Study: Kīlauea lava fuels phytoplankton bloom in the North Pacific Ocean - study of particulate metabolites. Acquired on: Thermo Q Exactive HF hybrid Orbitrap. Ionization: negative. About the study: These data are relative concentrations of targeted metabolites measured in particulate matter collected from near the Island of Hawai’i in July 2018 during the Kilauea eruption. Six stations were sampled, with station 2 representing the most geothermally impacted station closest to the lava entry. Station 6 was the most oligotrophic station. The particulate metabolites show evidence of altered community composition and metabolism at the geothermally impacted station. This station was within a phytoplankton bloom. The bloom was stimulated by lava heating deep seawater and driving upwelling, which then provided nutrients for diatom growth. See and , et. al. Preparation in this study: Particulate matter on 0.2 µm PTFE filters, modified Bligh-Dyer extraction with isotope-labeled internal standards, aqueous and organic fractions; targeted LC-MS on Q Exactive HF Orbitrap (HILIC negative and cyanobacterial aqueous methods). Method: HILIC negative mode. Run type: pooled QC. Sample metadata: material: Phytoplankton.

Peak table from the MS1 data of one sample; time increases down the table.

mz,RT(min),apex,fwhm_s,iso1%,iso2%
132.0558,18.88,1.6e5,6,-,-
237.8715,18.88,1.1e5,17,-,-
127.8964,18.88,9.8e4,56,-,-
276.8389,18.88,9.7e4,11,-,-
233.1546,18.88,8.1e4,26,-,-
118.9412,18.90,1.8e5,16,-,-
199.1700,18.91,1.0e5,9,-,-
212.8723,18.91,5.5e4,8,-,-
187.9303,18.93,9.6e4,33,-,-
283.6298,18.93,8.5e4,30,-,-
206.1631,18.93,7.1e4,12,-,-
61.0087,18.94,1.1e5,9,-,-
258.8834,18.94,8.8e4,15,-,-
328.9062,18.96,7.3e4,10,-,-
214.8326,18.98,9.3e4,52,-,-
87.0077,18.98,6.9e4,17,-,-
61.0100,18.99,1.1e5,10,-,-
165.0187,18.99,9.2e4,13,-,-
220.9168,18.99,9.0e4,15,-,-
334.8644,19.01,1.2e5,7,-,-
60.9583,19.02,1.2e5,14,-,-
290.8666,19.02,9.9e4,10,-,-
166.0504,19.04,5.8e4,8,-,-
312.8758,19.05,9.5e4,14,-,-
98.0237,19.05,8.1e4,13,-,-
250.9250,19.07,7.4e4,15,-,-
304.8865,19.09,7.4e4,7,-,-
223.9307,19.09,7.2e4,19,-,-
237.8714,19.09,7.0e4,8,-,-
132.0559,19.10,1.6e5,12,-,-
145.0511,19.10,9.7e4,8,-,-
143.1069,19.12,2.4e5,216,-,-
61.0099,19.12,1.3e5,11,-,-
107.0492,19.12,1.2e5,39,-,-
192.9340,19.12,6.5e4,8,-,-
61.0269,19.13,1.9e5,32,-,-
60.9740,19.13,1.1e5,18,-,-
353.8506,19.15,8.0e4,13,-,-
280.9063,19.15,6.2e4,14,-,-
129.0912,19.16,1.4e5,37,-,-
